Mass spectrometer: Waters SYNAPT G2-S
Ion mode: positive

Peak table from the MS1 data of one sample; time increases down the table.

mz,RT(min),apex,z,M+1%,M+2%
715.061,3.06,1.3e3,-,-,-
609.059,3.06,6.4e2,-,-,-
443.055,3.06,4.8e2,-,-,-
497.058,3.08,2.4e3,1,32,-
609.054,3.08,1.1e3,-,-,-
712.065,3.08,1.1e3,-,-,-
604.062,3.08,1.0e3,-,-,-
471.554,3.08,9.7e2,-,-,-
551.060,3.08,7.4e2,-,-,-
717.058,3.08,6.5e2,-,-,-
283.049,3.08,6.3e2,-,-,-
817.071,3.08,5.6e2,-,-,-
710.068,3.08,5.5e2,-,-,-
552.058,3.09,1.4e3,-,-,-
472.554,3.09,1.1e3,-,-,-
473.551,3.09,1.0e3,1,40,36
342.043,3.09,1.0e3,-,-,-
495.061,3.09,9.8e2,-,-,-
817.079,3.09,5.2e2,-,-,-
287.043,3.09,4.9e2,-,-,-
821.068,3.11,1.2e3,-,-,-
711.066,3.11,1.1e3,-,-,-
819.071,3.11,9.4e2,1,24,-
177.043,3.11,8.8e2,-,-,-
395.046,3.11,8.1e2,-,-,-
389.056,3.11,6.6e2,-,-,-
312.547,3.11,5.5e2,-,-,-
740.564,3.11,5.5e2,-,-,-
449.047,3.11,5.4e2,-,-,-
612.180,3.11,5.3e2,-,-,-
285.046,3.13,8.9e2,-,-,-
603.063,3.13,6.6e2,-,-,-
182.048,3.16,8.6e2,-,-,-
687.208,3.16,4.8e2,-,-,-
761.221,3.20,1.2e3,-,-,-
196.096,3.20,9.7e2,-,-,-
218.101,3.20,7.1e2,-,-,-
449.099,3.20,4.8e2,-,-,-
146.060,3.21,2.6e3,-,-,-
245.113,3.21,2.5e3,-,-,-
178.053,3.21,1.9e3,-,-,-
147.044,3.21,1.6e3,1,12,-
179.069,3.21,1.4e3,-,-,-
137.060,3.21,1.2e3,-,-,-
177.054,3.21,9.3e2,-,-,-
164.037,3.21,7.0e2,-,-,-
114.055,3.21,6.9e2,-,-,-
149.096,3.21,6.6e2,-,-,-
164.070,3.21,5.0e2,-,-,-
434.115,3.21,4.7e2,-,-,-
168.065,3.21,4.7e2,-,-,-
172.097,3.23,1.6e3,-,-,-
239.139,3.23,1.0e3,-,-,-
126.091,3.23,6.9e2,-,-,-
261.093,3.26,9.3e2,-,-,-
313.069,3.26,8.0e2,-,-,-
272.092,3.26,5.7e2,-,-,-
489.099,3.26,4.8e2,-,-,-
125.107,3.28,7.5e2,-,-,-
191.106,3.28,5.2e2,-,-,-
316.211,3.29,2.0e3,-,-,-
255.133,3.29,8.6e2,-,-,-
256.154,3.29,5.5e2,-,-,-
187.123,3.31,2.2e3,1,18,-
167.118,3.31,5.9e2,-,-,-
253.154,3.31,5.3e2,-,-,-
194.117,3.31,5.1e2,-,-,-
299.159,3.33,1.7e3,-,-,-
207.113,3.33,1.7e3,-,-,-
166.072,3.33,7.3e2,-,-,-
261.094,3.33,7.0e2,-,-,-
266.160,3.33,6.1e2,-,-,-
160.076,3.33,5.5e2,-,-,-
302.195,3.35,7.9e2,-,-,-
208.098,3.35,6.9e2,-,-,-
182.190,3.35,6.9e2,-,-,-
311.167,3.35,6.6e2,-,-,-
199.107,3.35,6.0e2,-,-,-
329.155,3.35,6.0e2,-,-,-
122.060,3.35,5.0e2,-,-,-
310.164,3.36,1.6e3,-,-,-
181.096,3.36,1.4e3,-,-,-
134.096,3.36,1.4e3,-,-,-
274.108,3.36,1.4e3,-,-,-
146.096,3.36,1.1e3,-,-,-
496.242,3.36,1.0e3,-,-,-
175.148,3.36,1.0e3,-,-,-
158.096,3.36,9.5e2,-,-,-
285.122,3.36,9.2e2,-,-,-
206.044,3.36,9.1e2,-,-,-
257.095,3.36,8.2e2,-,-,-
174.091,3.36,7.5e2,-,-,-
124.039,3.36,6.4e2,-,-,-
275.091,3.36,5.9e2,-,-,-
321.142,3.36,5.8e2,-,-,-
341.179,3.36,5.6e2,-,-,-
293.148,3.36,5.4e2,-,-,-
388.396,3.36,5.0e2,-,-,-
148.075,3.36,4.9e2,-,-,-
178.086,3.36,4.8e2,-,-,-
192.102,3.38,2.4e3,-,-,-
219.112,3.38,2.1e3,1,21,-
290.149,3.38,1.2e3,-,-,-
515.536,3.38,1.1e3,-,-,-
240.122,3.38,9.4e2,-,-,-
324.154,3.38,9.1e2,-,-,-
265.154,3.38,8.6e2,-,-,-
368.171,3.38,8.2e2,-,-,-
162.091,3.38,7.8e2,-,-,-
224.090,3.38,7.8e2,-,-,-
261.124,3.38,7.2e2,-,-,-
154.122,3.38,6.6e2,-,-,-
322.104,3.38,6.1e2,-,-,-
226.180,3.38,5.9e2,-,-,-
259.096,3.38,5.4e2,-,-,-
176.107,3.38,5.1e2,-,-,-
150.055,3.38,4.7e2,-,-,-
191.118,3.40,1.8e3,-,-,-
229.154,3.40,1.6e3,-,-,-
247.074,3.40,1.4e3,-,-,-
268.300,3.40,1.1e3,-,-,-
177.164,3.40,1.0e3,-,-,-
233.128,3.40,9.1e2,-,-,-
163.123,3.40,7.5e2,-,-,-
238.105,3.40,6.8e2,-,-,-
329.152,3.40,6.2e2,-,-,-
176.164,3.40,5.9e2,-,-,-
306.131,3.40,5.8e2,-,-,-
173.081,3.40,5.2e2,-,-,-
212.091,3.40,5.0e2,-,-,-
174.149,3.41,1.6e3,-,-,-
246.169,3.41,9.2e2,-,-,-
463.254,3.41,8.6e2,-,-,-
210.113,3.41,7.7e2,-,-,-
205.096,3.41,7.5e2,-,-,-
209.128,3.41,7.0e2,-,-,-
279.093,3.41,6.6e2,-,-,-
411.198,3.41,6.5e2,-,-,-
267.119,3.41,6.2e2,-,-,-
168.102,3.41,6.0e2,-,-,-
373.240,3.41,5.5e2,-,-,-
212.102,3.41,5.3e2,-,-,-
287.196,3.41,4.9e2,-,-,-
152.057,3.43,2.6e3,-,-,-
283.112,3.43,1.7e3,-,-,-
193.098,3.43,1.4e3,-,-,-
210.110,3.43,1.1e3,-,-,-
195.112,3.43,1.0e3,-,-,-
331.131,3.43,9.6e2,-,-,-
224.128,3.43,8.7e2,-,-,-
167.081,3.43,7.0e2,-,-,-
315.135,3.43,6.5e2,-,-,-
225.160,3.43,6.3e2,-,-,-
153.040,3.43,5.9e2,-,-,-
193.133,3.43,5.6e2,-,-,-
269.082,3.43,5.5e2,-,-,-
297.166,3.43,5.4e2,-,-,-
297.088,3.43,5.4e2,-,-,-
152.107,3.43,5.4e2,-,-,-
269.095,3.43,5.4e2,-,-,-
445.111,3.43,5.2e2,-,-,-
202.107,3.43,5.2e2,-,-,-
165.127,3.43,5.0e2,-,-,-
125.095,3.43,4.9e2,-,-,-
158.027,3.45,1.1e3,-,-,-
285.144,3.45,1.0e3,-,-,-
493.279,3.45,9.2e2,1,33,-
305.301,3.45,9.1e2,-,-,-
182.117,3.45,8.7e2,-,-,-
200.128,3.45,8.1e2,-,-,-
258.115,3.45,7.6e2,-,-,-
296.196,3.45,7.0e2,-,-,-
198.112,3.45,6.6e2,-,-,-
184.042,3.45,5.7e2,-,-,-
235.141,3.45,5.6e2,-,-,-
222.112,3.45,4.8e2,-,-,-
266.139,3.47,2.1e3,-,-,-
136.076,3.47,9.4e2,-,-,-
269.149,3.47,8.9e2,-,-,-
225.123,3.47,8.6e2,-,-,-
252.084,3.47,5.0e2,-,-,-
550.627,3.48,1.0e3,-,-,-
154.123,3.48,9.9e2,-,-,-
220.061,3.48,7.5e2,-,-,-
313.119,3.48,6.8e2,-,-,-
306.964,3.50,7.3e2,-,-,-
281.148,3.50,7.3e2,-,-,-
191.143,3.50,6.5e2,-,-,-
234.133,3.50,5.7e2,-,-,-
441.115,3.50,5.5e2,-,-,-
189.053,3.50,5.2e2,-,-,-
383.112,3.53,2.4e3,1,35,-
310.211,3.53,1.1e3,-,-,-
107.049,3.53,9.8e2,-,-,-
615.402,3.53,9.1e2,-,-,-
266.150,3.53,9.0e2,-,-,-
487.505,3.53,8.5e2,-,-,-
555.308,3.53,8.3e2,-,-,-
419.132,3.53,8.0e2,-,-,-
283.165,3.53,6.7e2,-,-,-
267.100,3.53,6.3e2,-,-,-
267.145,3.53,5.3e2,-,-,-
296.159,3.53,5.1e2,-,-,-
514.533,3.55,2.7e3,-,-,-
372.237,3.55,2.3e3,-,-,-
182.067,3.55,1.5e3,-,-,-
194.103,3.55,1.4e3,-,-,-
457.088,3.55,1.3e3,1,30,-
123.044,3.55,1.2e3,-,-,-
362.368,3.55,1.1e3,-,-,-
308.103,3.55,9.4e2,-,-,-
259.074,3.55,7.9e2,-,-,-
216.123,3.55,7.7e2,-,-,-
259.165,3.55,6.9e2,-,-,-
154.072,3.55,6.5e2,-,-,-
133.064,3.55,6.1e2,-,-,-
309.109,3.55,6.0e2,-,-,-
211.107,3.55,4.9e2,-,-,-
237.148,3.56,1.7e3,-,-,-
334.337,3.56,1.3e3,-,-,-
459.474,3.56,9.0e2,1,25,-
325.139,3.56,5.8e2,-,-,-
238.153,3.56,5.3e2,-,-,-
166.105,3.58,1.8e3,-,-,-
449.105,3.58,1.6e3,-,-,-
147.044,3.58,1.4e3,-,-,-
319.135,3.58,1.1e3,-,-,-
268.164,3.58,5.7e2,-,-,-
268.116,3.60,1.3e3,-,-,-
282.144,3.60,6.4e2,-,-,-
119.049,3.60,5.9e2,-,-,-
130.050,3.60,5.8e2,-,-,-
158.455,3.60,5.3e2,-,-,-
165.066,3.62,1.8e3,1,21,-
154.086,3.62,1.2e3,-,-,-
319.175,3.62,5.3e2,-,-,-
255.131,3.62,4.8e2,-,-,-
305.160,3.63,8.4e2,-,-,-
160.097,3.63,5.2e2,-,-,-
315.050,3.63,5.1e2,-,-,-
158.416,3.63,5.0e2,-,-,-
458.470,3.65,2.5e3,-,-,-
213.087,3.65,1.1e3,-,-,-
190.050,3.65,9.9e2,-,-,-
199.063,3.65,9.0e2,-,-,-
687.199,3.65,6.6e2,1,44,-
324.227,3.65,5.0e2,-,-,-
382.243,3.67,2.0e3,-,-,-
140.107,3.67,1.3e3,-,-,-
112.112,3.67,1.1e3,-,-,-
151.039,3.67,7.2e2,-,-,-
158.407,3.67,5.4e2,-,-,-
137.071,3.68,1.1e3,-,-,-
553.291,3.68,8.9e2,-,-,-
302.149,3.68,5.8e2,-,-,-
301.071,3.68,5.5e2,-,-,-
223.133,3.72,6.4e2,-,-,-
197.117,3.72,6.3e2,-,-,-
158.461,3.72,5.3e2,-,-,-
256.104,3.74,2.1e3,-,-,-
485.046,3.74,7.7e2,-,-,-
211.144,3.74,5.8e2,-,-,-
138.103,3.74,5.6e2,-,-,-
149.060,3.75,8.2e2,-,-,-
177.054,3.75,6.4e2,-,-,-
162.054,3.77,2.5e3,-,-,-
322.938,3.77,6.6e2,-,-,-
217.097,3.80,8.6e2,-,-,-
178.032,3.80,5.3e2,-,-,-
114.091,3.80,4.9e2,-,-,-
343.147,3.80,4.8e2,-,-,-
343.045,3.80,4.7e2,-,-,-
237.148,3.82,1.8e3,-,-,-
135.080,3.82,1.1e3,-,-,-
610.184,3.82,7.2e2,-,-,-
181.086,3.83,2.2e3,-,-,-
179.118,3.83,1.6e3,1,18,-
379.135,3.83,1.4e3,1,21,-
191.045,3.83,1.2e3,-,-,-
335.109,3.83,1.0e3,-,-,-
363.162,3.83,8.0e2,-,-,-
423.160,3.83,7.3e2,-,-,-
154.061,3.83,6.6e2,-,-,-
167.084,3.83,5.6e2,-,-,-
455.166,3.83,5.0e2,-,-,-
121.101,3.83,4.9e2,-,-,-
433.111,3.85,2.4e3,1,19,-
209.055,3.85,2.0e3,-,-,-
267.058,3.85,1.4e3,1,17,-
177.163,3.85,1.2e3,-,-,-
133.102,3.85,1.0e3,-,-,-
179.045,3.85,5.9e2,-,-,-
125.034,3.85,5.0e2,-,-,-
119.086,3.85,4.9e2,-,-,-
297.147,3.85,4.8e2,-,-,-
103.054,3.87,6.8e2,-,-,-
155.045,3.87,5.7e2,-,-,-
137.059,3.88,7.7e2,-,-,-
411.198,3.88,6.0e2,-,-,-
167.070,3.88,5.8e2,-,-,-
267.139,3.88,5.3e2,-,-,-
163.040,3.90,5.0e2,-,-,-
158.403,3.90,5.0e2,-,-,-
232.154,3.92,1.6e3,1,15,-
399.125,3.92,7.1e2,-,-,-
427.170,3.92,5.9e2,-,-,-
158.451,3.92,5.1e2,-,-,-
198.073,3.94,5.8e2,-,-,-
201.066,3.95,2.0e3,-,-,-
130.065,3.95,1.8e3,1,12,-
245.092,3.95,1.4e3,1,18,-
203.081,3.95,1.4e3,-,-,-
221.092,3.95,1.2e3,-,-,-
175.086,3.95,1.1e3,-,-,-
158.060,3.95,6.8e2,-,-,-
244.078,3.95,6.5e2,-,-,-
178.050,3.97,2.2e3,-,-,-
157.076,3.97,2.0e3,-,-,-
299.054,3.97,1.5e3,-,-,-
132.044,3.97,1.4e3,-,-,-
263.102,3.97,1.4e3,-,-,-
323.193,3.97,1.1e3,1,34,-
167.087,3.97,1.0e3,-,-,-
146.060,3.97,9.8e2,-,-,-
244.080,3.97,6.9e2,-,-,-
309.178,3.99,2.2e3,1,19,-
188.070,3.99,1.5e3,-,-,-
463.992,3.99,1.4e3,1,22,-
242.069,3.99,1.0e3,-,-,-
294.057,3.99,9.1e2,1,20,-
275.196,3.99,6.1e2,-,-,-
144.377,4.00,8.8e2,-,-,-
144.429,4.00,4.8e2,-,-,-
206.117,4.00,4.8e2,-,-,-
382.149,4.02,1.1e3,-,-,-
346.223,4.02,6.1e2,-,-,-
144.282,4.02,4.9e2,-,-,-
140.069,4.04,1.1e3,-,-,-
156.042,4.04,8.3e2,-,-,-
283.163,4.04,8.0e2,-,-,-
144.423,4.04,5.6e2,-,-,-
144.185,4.04,5.2e2,-,-,-
332.133,4.07,1.0e3,-,-,-
267.137,4.07,9.1e2,-,-,-
144.388,4.07,8.1e2,-,-,-
128.107,4.07,5.0e2,-,-,-
134.060,4.08,8.4e2,-,-,-
144.359,4.08,6.9e2,-,-,-
144.318,4.08,5.7e2,-,-,-
144.119,4.10,2.0e3,-,-,-
102.055,4.10,1.4e3,-,-,-
256.048,4.10,8.6e2,-,-,-
144.363,4.10,8.1e2,-,-,-
144.382,4.10,6.7e2,-,-,-
162.021,4.10,6.4e2,-,-,-
184.107,4.10,5.8e2,-,-,-
515.539,4.10,4.8e2,-,-,-
199.075,4.12,8.5e2,-,-,-
128.071,4.12,7.7e2,-,-,-
545.111,4.12,6.8e2,-,-,-
227.070,4.12,6.7e2,-,-,-
144.372,4.12,6.0e2,-,-,-
186.075,4.12,5.4e2,-,-,-
261.181,4.14,2.0e3,1,14,-
152.057,4.14,1.8e3,-,-,-
505.096,4.14,9.9e2,1,31,-
144.350,4.14,7.5e2,-,-,-
238.093,4.14,7.1e2,-,-,-
181.063,4.14,7.1e2,-,-,-
279.133,4.15,2.4e3,1,15,-
144.413,4.15,6.9e2,-,-,-
136.039,4.15,6.5e2,-,-,-
156.102,4.15,6.3e2,-,-,-
203.122,4.15,5.9e2,-,-,-
149.060,4.15,5.5e2,-,-,-
136.076,4.15,5.3e2,-,-,-
210.112,4.15,5.2e2,-,-,-
144.266,4.17,5.2e2,-,-,-
220.082,4.17,5.2e2,-,-,-
144.342,4.19,9.1e2,-,-,-
144.394,4.19,8.9e2,-,-,-
241.085,4.19,7.4e2,-,-,-
178.086,4.19,5.8e2,-,-,-
132.065,4.20,8.0e2,-,-,-
380.133,4.20,7.7e2,-,-,-
269.149,4.20,6.8e2,-,-,-
378.084,4.20,6.8e2,-,-,-
254.149,4.20,6.5e2,-,-,-
144.067,4.20,5.7e2,-,-,-
207.137,4.20,5.5e2,-,-,-
133.032,4.20,5.3e2,-,-,-
351.016,4.20,5.2e2,-,-,-
242.012,4.20,4.9e2,-,-,-
263.070,4.20,4.7e2,-,-,-
162.055,4.22,2.6e3,1,15,-
202.107,4.22,2.4e3,1,20,-
171.076,4.22,2.0e3,-,-,-
184.097,4.22,1.8e3,-,-,-
165.055,4.22,1.5e3,-,-,-
172.097,4.22,1.4e3,-,-,-
